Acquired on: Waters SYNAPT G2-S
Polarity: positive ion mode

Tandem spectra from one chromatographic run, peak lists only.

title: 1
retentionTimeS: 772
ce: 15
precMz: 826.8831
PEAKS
110.0706;0.556
120.0815;0.682
127.0869;0.496
129.1016;1.000
136.0763;0.586
195.0757;0.592
200.0732;0.676
365.1513;0.490
377.1853;0.501
432.2215;0.603
636.9027;0.558
648.1169;0.485
708.1647;0.485
708.8748;0.496
740.0798;0.468
750.5606;0.851
752.7045;0.870
763.2256;0.501
780.1208;0.535
784.7126;0.530
786.2413;0.608
796.9839;0.569
807.5746;0.530
814.7263;0.665
817.9205;0.513
823.0161;0.761
823.9761;0.456
826.8710;0.678

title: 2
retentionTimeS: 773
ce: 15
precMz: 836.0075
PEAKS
106.1325;0.517
110.0709;0.545
273.1232;0.472
281.0514;0.460
329.3636;0.460
355.0681;1.000
549.2787;0.540
559.9476;0.676
647.4955;0.710
709.7651;0.511
721.3522;0.597
736.7009;0.494
759.7366;0.449
761.1381;0.545
774.4548;0.443
777.0295;0.482
778.6977;0.517
778.8630;0.541
797.0444;0.864
800.4234;0.523
811.1844;0.597
815.8988;0.494
816.3903;0.676
823.1735;0.472
829.4185;0.489
830.2930;0.443
831.7567;0.472
834.3806;0.472

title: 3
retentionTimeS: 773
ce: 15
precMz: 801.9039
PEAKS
110.0718;0.345
115.0888;0.382
120.0817;1.000
129.1031;0.750
155.0810;0.487
169.0934;0.403
205.0948;0.377
213.0891;0.356
452.7831;0.340
507.2319;0.340
526.5052;0.424
634.5771;0.529
657.3069;0.356
710.6920;0.356
715.5995;0.576
716.3777;0.325
719.0748;0.502
719.5373;0.487
737.1699;0.351
738.4025;0.450
758.2297;0.633
771.3806;0.325
778.9096;0.628
779.9262;0.340
788.4107;0.361
788.9139;0.366
799.1349;0.340
800.2598;0.356

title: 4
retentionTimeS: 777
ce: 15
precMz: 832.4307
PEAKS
110.0724;0.089
120.0811;0.111
147.0649;0.161
207.0313;0.297
221.0852;0.615
226.1199;0.135
246.1396;0.083
266.9995;0.346
267.9983;0.085
281.0495;0.755
282.0527;0.187
296.1281;0.079
326.9679;0.107
341.0180;0.226
342.0179;0.130
355.0697;1.000
356.0698;0.253
357.0643;0.080
415.0367;0.094
655.8428;0.102
711.3438;0.080
727.0886;0.085
783.4260;0.108
799.7224;0.090
813.2794;0.114
823.6065;0.107
827.5587;0.097
829.3909;0.115

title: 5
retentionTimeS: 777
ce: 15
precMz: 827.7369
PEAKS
102.0577;0.367
110.0722;0.382
129.1027;0.428
155.0821;0.404
184.0728;0.431
213.0871;0.489
240.1312;0.574
495.1948;0.399
504.1711;0.409
521.7567;0.367
623.3273;0.573
663.7157;1.000
671.3298;0.409
730.3323;0.411
755.8337;0.436
764.7363;0.378
764.8087;0.415
778.6801;0.378
783.5804;0.420
790.9053;0.500
796.3823;0.383
800.3774;0.388
808.3636;0.399
809.3121;0.462
821.3938;0.447
822.0956;0.372
823.0924;0.372
825.9648;0.968

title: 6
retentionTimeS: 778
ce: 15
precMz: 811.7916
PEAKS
110.0726;0.436
120.0812;1.000
129.1017;0.700
136.0594;0.408
183.1495;0.317
184.0752;0.347
268.1291;0.330
285.1314;0.326
572.3497;0.325
604.1821;0.305
604.3002;0.305
662.5239;0.400
665.3768;0.330
669.9898;0.301
698.0408;0.297
702.3209;0.334
708.3104;0.317
722.1427;0.367
753.8830;0.354
767.7556;0.313
774.7228;0.350
786.6009;0.321
788.7405;0.437
792.8456;0.692
795.7467;0.507
801.9241;0.334
802.2771;0.589
808.4316;0.297

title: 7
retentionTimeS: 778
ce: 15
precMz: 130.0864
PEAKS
116.3369;1.000

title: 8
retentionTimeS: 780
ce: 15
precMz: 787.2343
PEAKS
136.0633;0.007
184.0751;0.008
199.1069;0.006
566.1415;0.014
567.1360;0.006
570.2856;0.008
620.6600;0.006
631.3096;0.007
674.7602;0.006
686.1830;0.012
688.1927;0.007
706.5723;0.009
742.1259;0.009
742.7107;0.006
743.1273;0.007
744.8917;0.007
752.2947;0.006
753.9921;0.009
755.4825;0.008
768.9537;0.008
769.2127;0.008
769.2379;0.008
770.2309;0.013
770.9451;0.006
780.6951;0.012
784.7007;0.007
785.6247;0.009
787.2359;1.000

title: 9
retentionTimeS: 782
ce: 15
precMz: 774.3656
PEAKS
102.0571;0.244
110.0699;0.335
120.0826;0.291
130.0514;0.356
136.0755;0.241
184.0729;0.211
185.0883;0.214
192.0701;0.273
215.1403;0.235
231.0452;1.000
231.1259;0.217
238.0711;0.406
240.0997;0.264
243.0426;0.297
268.1408;0.212
283.2965;0.332
365.8770;0.522
421.0851;0.243
502.1956;0.273
550.1300;0.332
552.1843;0.216
653.8290;0.294
673.2973;0.232
703.3864;0.261
715.5761;0.367
715.8734;0.371
729.5582;0.229
767.8722;0.273

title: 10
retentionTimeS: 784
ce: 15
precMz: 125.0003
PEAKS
124.9995;1.000

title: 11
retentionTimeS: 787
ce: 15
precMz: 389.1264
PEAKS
104.1075;0.441
128.0695;0.034
130.0862;0.037
146.9824;1.000
147.9848;0.021
184.0745;0.074
206.0558;0.929
207.0608;0.060
225.1203;0.030
225.1271;0.033
330.9417;0.021

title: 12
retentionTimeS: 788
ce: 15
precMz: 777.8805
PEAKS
103.8498;0.305
108.9154;0.392
112.0405;0.570
129.1033;0.989
133.0611;0.524
150.1570;0.395
159.0766;0.319
161.9493;0.412
169.0990;0.378
173.9147;0.365
187.0702;0.378
199.0707;0.549
201.8743;0.339
227.0652;1.000
229.7811;0.307
240.1332;0.485
241.1519;0.339
245.0768;0.629
288.1182;0.339
316.1112;0.797
322.1709;0.341
354.7796;0.397
358.1924;0.330
377.6944;0.300
387.1466;0.357
528.3893;0.302
726.5066;0.379
759.4753;0.353

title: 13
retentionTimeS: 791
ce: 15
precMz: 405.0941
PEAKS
104.1074;1.000
121.0763;0.044
127.0409;0.042
139.0331;0.048
139.0858;0.045
147.0511;0.043
152.0723;0.038
153.0648;0.062
162.0565;0.042
162.9539;0.141
162.9596;0.236
172.0789;0.038
175.1199;0.064
180.0565;0.039
185.0861;0.035
204.0657;0.042
207.0808;0.045
220.0399;0.092
222.0291;0.876
223.0392;0.056
224.0278;0.067
226.0324;0.039
228.9711;0.037
236.1047;0.038
255.1210;0.038
286.9870;0.038
346.9123;0.044
390.2131;0.038

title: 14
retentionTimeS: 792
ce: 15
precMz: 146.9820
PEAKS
100.0070;0.645
101.1270;0.444
104.0324;0.372
105.0800;0.528
105.1007;0.289
109.0021;0.306
114.9521;0.483
117.0301;0.693
118.1177;0.297
121.1205;0.439
121.9118;0.378
123.0994;0.322
125.0044;0.333
125.8661;0.317
125.9615;0.472
127.0353;0.489
127.8838;0.472
129.8895;0.689
130.8267;0.311
132.1200;0.389
133.8227;0.322
135.0483;0.300
136.0524;0.439
136.1288;1.000
137.8955;0.450
137.9096;0.333
139.8765;0.344
141.8912;0.489

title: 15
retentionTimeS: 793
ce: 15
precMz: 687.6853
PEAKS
110.0729;0.257
129.1024;0.592
130.1004;0.372
141.0671;0.249
161.0950;0.249
184.0724;0.317
199.1016;0.253
232.1590;0.253
242.1850;0.346
269.0852;0.350
269.9203;0.298
296.8949;0.380
344.0174;0.376
347.8218;0.316
365.1076;0.526
378.2258;0.246
503.3141;0.316
505.2741;0.238
511.1389;0.249
589.2621;0.257
599.2690;0.313
615.2574;0.231
628.6764;0.268
647.6644;0.253
649.9801;0.260
662.5817;0.253
682.3416;0.376
687.6772;1.000

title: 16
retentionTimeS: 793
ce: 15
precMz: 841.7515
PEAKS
129.1006;0.507
136.0766;0.740
159.0925;0.633
183.1501;0.600
184.0747;0.652
206.0541;0.605
231.8111;0.451
234.1032;0.441
358.2758;0.490
398.2006;0.419
403.2082;0.554
508.9966;0.431
684.7377;0.480
684.9348;0.490
710.0145;0.461
756.9598;0.588
759.1824;0.564
762.6891;0.559
765.8609;0.476
767.8592;0.495
788.4138;0.760
790.7532;0.422
812.9692;0.637
824.2017;0.519
826.2145;0.412
830.5270;1.000
831.9244;0.584
834.4201;0.569

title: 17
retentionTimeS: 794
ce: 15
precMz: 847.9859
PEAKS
120.0814;1.000
129.1040;0.827
136.0765;0.452
199.0740;0.358
242.1166;0.374
298.6924;0.351
472.9221;0.383
519.7712;0.392
565.2811;0.521
749.6402;0.520
751.3276;0.406
758.0593;0.424
765.7034;0.405
767.8558;0.415
768.2889;0.447
768.3563;0.429
780.8977;0.357
795.5345;0.415
808.4025;0.447
810.9926;0.392
821.3904;0.511
824.3535;0.361
825.0827;0.470
828.5190;0.475
831.0829;0.356
838.7581;0.361
842.3748;0.374
846.0169;0.411

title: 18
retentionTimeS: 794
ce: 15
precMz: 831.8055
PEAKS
129.1021;0.344
147.0655;0.170
207.0312;0.163
207.0354;0.120
221.0852;0.547
266.9953;0.177
267.0024;0.349
281.0502;1.000
282.0468;0.159
341.0156;0.312
355.0645;0.552
355.0728;0.684
356.0735;0.361
357.0642;0.258
400.9935;0.171
415.0353;0.222
581.5941;0.129
614.2949;0.140
754.1340;0.143
783.5494;0.128
802.8419;0.268
807.5554;0.143
808.3634;0.189
811.4661;0.218
822.3176;0.212
825.0624;0.138
828.4102;0.194
828.8935;0.310

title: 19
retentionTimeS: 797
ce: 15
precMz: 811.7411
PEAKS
102.0553;0.063
110.0713;0.099
120.0828;0.075
129.1026;0.090
134.9567;0.063
137.0069;0.059
143.1777;0.061
157.8506;0.059
157.9691;0.055
163.8906;0.066
189.7971;0.062
195.1104;0.055
204.2347;0.082
207.1592;0.057
226.1177;0.089
240.0318;0.063
240.0992;0.067
273.0686;0.078
413.3884;0.066
620.3043;0.085
734.3765;0.063
753.6531;0.067
762.7556;0.073
768.6376;0.058
783.1496;0.192
793.4592;0.055
806.0515;0.091
811.7438;1.000

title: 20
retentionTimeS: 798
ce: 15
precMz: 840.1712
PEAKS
110.0749;0.480
129.1013;0.580
129.1050;0.394
136.0746;0.822
159.0754;0.384
184.0757;0.446
470.3340;0.399
562.7841;0.376
585.2974;0.376
670.6422;0.585
687.3492;0.395
716.6310;0.384
727.1047;0.434
749.9751;0.422
753.3283;0.395
754.9841;0.748
786.4139;0.589
807.4068;0.578
812.0822;0.415
815.2613;1.000
820.0732;0.546
828.5566;0.523
830.5648;0.461
830.7940;0.516
833.4344;0.395
834.7589;0.488
836.3082;0.798
840.1791;0.407

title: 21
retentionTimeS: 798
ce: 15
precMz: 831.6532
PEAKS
110.0721;0.192
129.1055;0.135
147.0663;0.245
221.0793;0.211
221.0860;0.518
266.9975;0.301
281.0514;1.000
282.0565;0.113
326.9655;0.262
341.0194;0.223
355.0667;0.814
356.0687;0.242
415.0354;0.172
734.4783;0.124
741.3585;0.147
760.3453;0.142
796.6951;0.107
799.1230;0.115
800.6857;0.108
801.0806;0.187
807.6673;0.112
808.8773;0.125
808.9414;0.132
816.9473;0.122
820.5442;0.109
822.2592;0.146
822.4094;0.113
828.5577;0.111

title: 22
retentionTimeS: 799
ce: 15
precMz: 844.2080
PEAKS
110.0703;0.794
120.0803;0.419
129.1019;1.000
215.0902;0.690
235.1140;0.394
340.7820;0.407
534.9314;0.468
657.3273;0.407
704.8167;0.456
755.8659;0.390
758.2051;0.431
761.6647;0.390
762.9014;0.382
774.3946;0.871
791.2866;0.501
793.7140;0.530
793.9051;0.419
796.6889;0.399
804.4078;0.386
818.8068;0.612
822.2001;0.399
822.8550;0.390
825.6738;0.404
826.7319;0.378
829.4783;0.530
837.8865;0.501
838.4062;0.669
840.6477;0.390

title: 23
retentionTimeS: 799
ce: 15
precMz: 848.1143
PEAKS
110.0711;1.000
120.0812;0.517
129.1017;0.632
155.0813;0.407
187.0727;0.397
308.9615;0.435
652.3090;0.485
657.7016;0.799
682.7486;0.512
697.3219;0.450
709.3542;0.440
739.3372;0.416
748.0718;0.541
750.1478;0.660
768.9094;0.507
789.3596;0.440
793.4248;0.435
805.9082;0.541
809.4619;0.416
812.4269;0.416
819.6464;0.555
824.4270;0.541
833.3717;0.660
838.6550;0.464
839.2983;0.440
842.4538;0.448
843.9526;0.399
846.4041;0.411

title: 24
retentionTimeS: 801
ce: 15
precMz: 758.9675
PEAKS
110.0724;0.147
129.1014;0.245
129.1054;0.168
147.0660;0.332
148.0657;0.153
159.0752;0.136
181.0620;0.160
185.0921;0.144
207.0347;0.249
221.0832;0.449
226.1201;0.140
227.0681;0.172
245.0768;0.133
267.0009;0.151
281.0524;1.000
282.0508;0.416
283.0475;0.245
326.9713;0.149
329.1617;0.170
341.0131;0.310
341.0221;0.375
342.0220;0.171
343.0177;0.171
355.0655;0.181
415.0317;0.150
480.2731;0.127
690.9565;0.128
752.1794;0.154

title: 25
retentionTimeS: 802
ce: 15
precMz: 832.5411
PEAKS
110.0725;0.154
147.0658;0.270
157.1064;0.156
207.0327;0.249
221.0824;0.237
221.0874;0.343
222.0843;0.195
266.9954;0.428
267.0018;0.194
269.1584;0.144
281.0496;0.864
282.0530;0.258
326.9664;0.194
341.0149;0.403
355.0687;1.000
356.0656;0.202
356.0763;0.342
400.9808;0.242
577.1245;0.169
676.4802;0.150
705.7872;0.138
746.8773;0.141
792.9387;0.178
807.4092;0.222
809.9020;0.140
820.8714;0.167
824.9021;0.150
825.0508;0.220

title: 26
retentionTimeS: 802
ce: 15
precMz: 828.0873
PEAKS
110.0714;0.684
120.0800;0.460
129.1014;0.613
170.0468;0.338
184.0762;0.593
226.1167;0.354
238.0871;1.000
323.1720;0.304
621.1047;0.342
643.5206;0.399
682.8012;0.346
703.7623;0.445
715.9275;0.411
716.9583;0.415
723.8026;0.506
729.5055;0.487
771.3377;0.380
771.3826;0.316
773.5793;0.350
777.5762;0.331
782.1654;0.555
786.1914;0.490
789.5039;0.433
792.0014;0.422
805.4873;0.380
808.8654;0.320
821.4188;0.962
822.2424;0.848

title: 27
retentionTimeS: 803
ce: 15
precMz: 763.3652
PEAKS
110.0727;0.448
115.0849;0.391
120.0818;0.479
129.1030;1.000
136.0392;0.402
167.0825;0.608
169.1321;0.412
226.1160;0.598
249.0970;0.480
363.2057;0.497
374.1586;0.417
375.7093;0.738
523.6258;0.518
593.4773;0.437
670.3701;0.533
682.9911;0.608
691.8105;0.397
697.6838;0.457
700.3606;0.603
703.8740;0.392
703.9898;0.397
706.6707;0.497
740.0880;0.648
742.3722;0.522
747.8617;0.522
751.5699;0.412
753.9863;0.437
759.9573;0.482

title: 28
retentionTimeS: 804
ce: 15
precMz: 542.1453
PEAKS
101.8943;0.069
101.9661;0.052
103.0531;0.058
105.0725;0.055
109.0341;0.089
111.0027;0.062
116.9312;0.065
118.8733;0.068
123.0002;0.086
142.8665;0.054
166.8921;0.065
175.1040;0.068
175.7887;0.106
177.0648;0.064
177.2231;0.132
179.9685;0.055
194.1128;0.061
206.8558;0.067
230.7987;0.069
264.3063;0.065
268.1576;0.073
293.6786;0.122
321.0581;0.140
382.3340;0.082
447.3019;0.078
447.3559;0.063
486.8793;0.071
542.1473;1.000

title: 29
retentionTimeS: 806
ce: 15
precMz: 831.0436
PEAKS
110.0722;0.684
120.0828;0.209
129.1041;0.320
130.0501;0.238
147.0654;0.242
169.1334;0.206
207.0328;0.216
221.0803;0.226
221.0888;0.343
266.9948;0.200
267.0025;0.200
281.0505;1.000
341.0207;0.369
355.0617;0.273
355.0692;0.994
356.0625;0.270
356.0735;0.311
400.9874;0.192
415.0294;0.286
648.3386;0.213
702.7260;0.202
703.0760;0.296
794.2438;0.212
796.0068;0.241
801.0493;0.231
814.0424;0.225
816.8970;0.319
817.6718;0.248

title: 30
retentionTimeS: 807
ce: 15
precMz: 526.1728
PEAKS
129.1023;0.050
136.0614;0.025
143.0291;0.047
143.0342;0.053
185.0424;0.026
245.0632;0.057
296.9577;0.034
305.0847;1.000
306.0863;0.072
307.0874;0.021
314.9622;0.024
347.0909;0.064
378.1967;0.025
384.2058;0.025
406.1322;0.078
467.1283;0.062
467.1452;0.033
468.1385;0.025
468.2372;0.033
526.1745;0.451

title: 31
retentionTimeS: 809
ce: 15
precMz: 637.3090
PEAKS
108.9599;0.209
113.1232;0.620
120.0834;0.227
129.1022;1.000
130.1066;0.291
137.9066;0.165
140.0593;0.307
140.9244;0.181
141.1044;0.163
142.8296;0.297
185.0936;0.500
196.1828;0.191
197.1294;0.178
209.9009;0.380
213.0877;0.411
226.1186;0.521
292.1793;0.209
301.0866;0.163
547.2077;0.178
548.7511;0.241
556.2776;0.185
556.6254;0.189
600.6543;0.170
631.2988;0.170
631.9675;0.412
631.9837;0.204
637.3000;0.667
637.3171;0.678

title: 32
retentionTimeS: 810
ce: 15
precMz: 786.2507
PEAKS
110.0713;0.053
112.0883;0.021
120.0841;0.032
129.0676;0.027
129.1013;0.053
139.0872;0.026
169.1341;0.024
184.0764;0.030
226.1191;0.025
227.2383;0.034
372.1725;0.023
426.2099;0.023
566.1484;0.025
636.2919;0.023
638.3594;0.021
651.3393;0.029
686.1790;0.042
687.1900;0.021
725.3164;0.023
730.3264;0.023
736.7547;0.023
754.4224;0.021
756.0524;0.025
757.1833;0.025
768.3698;0.022
770.3767;0.027
778.2020;0.023
786.2524;1.000

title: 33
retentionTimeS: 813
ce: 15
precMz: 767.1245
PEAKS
102.0743;0.417
110.0721;0.916
119.1258;0.789
125.1015;0.493
125.9739;0.392
129.1025;0.704
130.0509;0.385
136.0758;0.340
139.0875;0.354
145.9560;0.323
175.7820;0.463
248.0730;0.312
284.0660;0.291
295.1036;0.427
309.7469;0.318
365.6907;0.291
550.1790;0.334
576.3047;0.310
671.9648;0.291
687.0762;0.323
706.4190;1.000
714.0905;0.345
723.3495;0.348
738.8087;0.658
747.6863;0.671
749.2711;0.948
750.4980;0.301
757.6818;0.512

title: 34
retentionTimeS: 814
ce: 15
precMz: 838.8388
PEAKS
110.0722;1.000
115.0864;0.197
120.0792;0.253
129.1016;0.210
129.1049;0.449
181.0950;0.179
222.1264;0.229
226.1176;0.240
245.1052;0.234
249.0978;0.179
690.8254;0.214
696.2086;0.413
719.1017;0.282
752.4293;0.252
764.8802;0.198
776.2510;0.194
793.5008;0.208
802.9439;0.194
809.9003;0.284
813.4776;0.184
821.1501;0.248
823.0593;0.224
824.8934;0.305
828.2361;0.187
832.9299;0.181
833.3169;0.248
834.9476;0.244
837.2913;0.345

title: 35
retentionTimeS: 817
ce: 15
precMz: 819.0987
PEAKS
110.0707;1.000
115.0864;0.458
120.0813;0.521
129.0654;0.509
129.1052;0.391
147.0744;0.378
195.0910;0.355
235.1181;0.385
285.1358;0.448
509.2675;0.355
648.8242;0.355
657.3547;0.372
668.3607;0.346
675.4705;0.570
708.3180;0.362
723.6123;0.352
750.5757;0.451
761.2233;0.342
763.5172;0.438
771.5734;0.584
785.3870;0.335
786.3558;0.368
792.5551;0.365
798.5551;0.570
805.4190;0.385
806.6573;0.628
812.9230;0.332
815.9852;0.507

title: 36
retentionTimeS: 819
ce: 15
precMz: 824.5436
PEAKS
110.0723;1.000
127.0828;0.205
129.1023;0.709
130.0489;0.316
136.0623;0.217
147.0777;0.244
155.0821;0.311
663.3505;0.353
666.9716;0.364
668.0301;0.205
680.9925;0.212
689.3554;0.213
699.3523;0.258
727.1321;0.228
752.0073;0.235
760.6118;0.235
765.4922;0.208
775.6481;0.307
776.8077;0.268
778.4337;0.293
797.3266;0.247
801.5963;0.302
803.5411;0.219
807.6349;0.219
809.9009;0.245
816.3553;0.440
819.5352;0.312
822.8171;0.353

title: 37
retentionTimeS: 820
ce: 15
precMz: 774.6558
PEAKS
129.1035;1.000
130.0513;0.512
169.1336;0.189
173.1285;0.221
184.0764;0.240
197.1273;0.211
227.0704;0.193
254.1487;0.205
544.7039;0.276
576.8340;0.205
586.2733;0.197
643.7621;0.450
651.1292;0.214
661.0083;0.220
667.5076;0.203
669.8450;0.191
700.3245;0.191
725.4093;0.461
727.1559;0.193
738.3216;0.222
739.7981;0.458
741.3604;0.312
746.8621;0.331
747.3344;0.296
748.3575;0.191
754.5988;0.222
764.9663;0.183
773.1548;0.598

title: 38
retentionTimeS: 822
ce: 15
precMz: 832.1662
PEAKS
110.0719;0.553
117.9429;0.288
129.1024;1.000
142.0288;0.288
143.1177;0.338
207.0314;0.308
221.0826;0.267
245.0786;0.305
267.0007;0.509
281.0497;0.900
355.0671;0.807
732.8351;0.463
774.3713;0.310
776.1584;0.340
780.4971;0.338
782.9697;0.270
789.4194;0.369
793.4204;0.293
797.8931;0.413
805.3757;0.475
808.7290;0.251
808.8027;0.315
810.9841;0.427
814.9883;0.340
817.5038;0.257
825.6909;0.300
826.2553;0.345
827.2145;0.300

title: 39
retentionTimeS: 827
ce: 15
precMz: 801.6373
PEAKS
104.9697;0.262
105.9815;0.183
107.0577;0.165
108.0740;0.181
110.0718;0.997
121.1590;0.169
129.0680;0.288
129.1024;1.000
130.0505;0.247
141.0650;0.173
150.8665;0.270
169.0619;0.164
186.1212;0.298
192.8512;0.208
235.1194;0.300
293.1423;0.188
755.5016;0.247
759.5220;0.235
783.3247;0.363
784.1954;0.187
789.5439;0.287
790.6198;0.323
792.0744;0.200
792.2306;0.184
793.2953;0.470
793.4800;0.277
797.8275;0.269
799.8438;0.250

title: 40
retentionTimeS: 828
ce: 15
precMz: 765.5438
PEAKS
101.0726;0.187
110.0718;1.000
120.0808;0.317
129.1036;0.771
130.0484;0.278
130.0534;0.161
147.0784;0.262
221.1034;0.141
231.1243;0.165
235.1195;0.178
520.2922;0.144
599.0394;0.135
619.3013;0.178
622.2773;0.130
624.4688;0.174
637.1235;0.175
645.2871;0.192
690.0607;0.151
707.3475;0.156
713.6522;0.145
722.3908;0.146
733.3610;0.217
736.3151;0.191
740.0164;0.168
750.3909;0.216
755.7632;0.180
759.3607;0.286
761.7172;0.168

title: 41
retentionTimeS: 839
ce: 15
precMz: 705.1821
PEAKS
705.1829;1.000

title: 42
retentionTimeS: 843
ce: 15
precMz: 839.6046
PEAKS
110.0714;0.849
120.0796;0.293
120.0829;0.294
129.1012;1.000
129.1057;0.324
130.0510;0.534
136.0782;0.317
197.1292;0.402
226.1153;0.445
237.1310;0.351
466.2319;0.335
640.6865;0.322
696.2751;0.331
728.8666;0.331
758.9326;0.308
789.7907;0.415
797.3479;0.310
802.8902;0.301
804.0178;0.299
809.6832;0.326
813.9700;0.379
820.9682;0.532
825.1297;0.312
827.2299;0.693
827.3336;0.350
832.6579;0.547
835.4800;0.452
836.4116;0.459

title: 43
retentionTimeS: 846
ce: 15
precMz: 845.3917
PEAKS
110.0706;0.403
120.0788;0.366
129.1030;1.000
155.0814;0.554
222.1246;0.341
238.0826;0.290
309.1542;0.293
717.0977;0.305
726.3802;0.302
736.8525;0.485
742.3989;0.333
767.2684;0.324
771.5198;0.746
775.9801;0.302
800.1493;0.296
803.2435;0.551
803.4340;0.354
804.0984;0.349
804.6354;0.400
809.4122;0.293
810.7477;0.305
822.4169;0.302
826.0988;0.438
832.6504;0.320
834.7831;0.542
834.8094;0.296
843.4354;0.444
845.3879;0.513

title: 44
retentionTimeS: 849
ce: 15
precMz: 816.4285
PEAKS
110.0720;0.818
129.1035;1.000
130.0514;0.458
136.0766;0.823
302.7034;0.605
439.9097;0.463
564.1604;0.562
704.9973;0.542
722.7095;0.502
733.5585;0.458
757.7894;0.537
763.5225;0.483
764.6091;0.842
765.9055;0.458
777.0574;0.566
787.2703;0.557
787.6240;0.473
791.5104;0.517
796.4012;0.479
798.9507;0.650
800.2960;0.793
802.0828;0.458
808.1211;0.758
809.4056;0.571
812.3909;0.936
813.6475;0.812
814.5315;0.749
816.4357;0.480

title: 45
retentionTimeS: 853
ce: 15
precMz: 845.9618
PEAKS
110.0685;0.469
110.0719;0.458
129.1030;1.000
130.0525;0.403
136.0776;0.384
711.0938;0.333
725.9526;0.625
735.8473;0.435
766.7300;0.343
785.8945;0.329
788.9111;0.362
792.7903;0.479
797.9561;0.809
803.0895;0.346
809.2977;0.628
814.6789;0.340
819.0518;0.409
819.4106;0.371
822.3953;0.438
822.5712;0.463
827.6627;0.362
829.8994;0.394
831.3210;0.336
832.3043;0.403
834.0897;0.501
840.3945;0.343
840.5372;0.375
843.9173;0.743

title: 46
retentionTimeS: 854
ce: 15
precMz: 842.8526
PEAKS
110.0684;0.344
110.0720;1.000
120.0798;0.462
129.1028;0.373
136.0748;0.338
155.0815;0.287
167.1178;0.295
244.1346;0.304
448.7393;0.283
519.2369;0.274
533.2641;0.369
697.3712;0.296
718.2181;0.342
738.4468;0.415
785.1918;0.288
794.0568;0.285
796.1481;0.293
803.1820;0.288
803.2372;0.493
807.9813;0.336
812.3969;0.269
814.1634;0.520
817.4412;0.256
818.9534;0.288
822.4645;0.336
835.4114;0.539
839.0520;0.436
840.9648;0.368

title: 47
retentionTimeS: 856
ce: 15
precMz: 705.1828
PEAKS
128.9695;0.005
705.1834;1.000

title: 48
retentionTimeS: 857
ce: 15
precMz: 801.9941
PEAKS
110.0718;0.399
120.0836;0.477
126.0893;0.288
129.1031;1.000
185.0910;0.259
186.0858;0.301
639.8798;0.399
644.0786;0.233
685.9111;0.244
722.6661;0.271
726.1788;0.233
728.7120;0.309
735.1931;0.258
738.0011;0.488
739.4982;0.339
741.6312;0.250
760.6122;0.290
762.3696;0.282
768.8522;0.344
775.3924;0.331
781.4050;0.323
791.1969;0.255
793.8844;0.355
794.3754;0.292
796.6147;0.342
797.2651;0.247
797.5899;0.523
799.0308;0.746

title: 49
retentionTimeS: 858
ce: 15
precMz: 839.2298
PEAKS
110.0722;1.000
129.1017;0.974
141.1041;0.407
155.0810;0.413
197.1269;0.366
218.1131;0.299
231.1207;0.280
613.7805;0.296
613.7950;0.256
659.4691;0.385
727.0952;0.282
736.8817;0.302
752.8047;0.421
758.3912;0.266
766.5552;0.703
769.4493;0.378
776.1139;0.249
786.1328;0.270
806.3226;0.306
808.1675;0.270
808.6532;0.352
809.1856;0.443
814.3758;0.261
827.1686;0.428
828.5103;0.373
831.5443;0.323
832.3992;0.612
834.7155;0.297

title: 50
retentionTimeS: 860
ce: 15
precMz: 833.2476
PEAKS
108.9085;0.215
110.0704;0.255
120.0821;0.215
129.1018;0.587
132.1258;0.237
136.0768;0.315
147.0676;0.252
159.0890;0.248
199.9847;0.222
207.0329;0.304
221.0850;0.606
248.1989;0.264
257.0697;0.213
266.9953;0.321
267.0025;0.279
281.0430;0.216
281.0534;0.418
355.0674;1.000
355.0750;0.364
356.0682;0.222
749.6957;0.248
758.0068;0.525
789.5593;0.411
802.4344;0.402
803.8260;0.231
808.1381;0.408
812.5045;0.222
833.2390;0.521

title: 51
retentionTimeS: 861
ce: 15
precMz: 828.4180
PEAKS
110.0713;0.705
129.1030;1.000
136.0764;0.931
141.1016;0.578
281.0540;0.603
355.0654;0.983
612.7914;0.515
622.3171;0.481
637.3803;0.403
664.3633;0.412
685.8051;0.575
726.1055;0.421
740.8240;0.807
759.4241;0.442
764.9471;0.515
771.3997;0.464
772.3833;0.406
782.7435;0.502
783.2786;0.601
785.6617;0.498
796.4219;0.464
799.8776;0.434
803.1906;0.459
807.0276;0.833
819.7570;0.498
819.8859;0.446
826.4133;0.442
826.4965;0.442
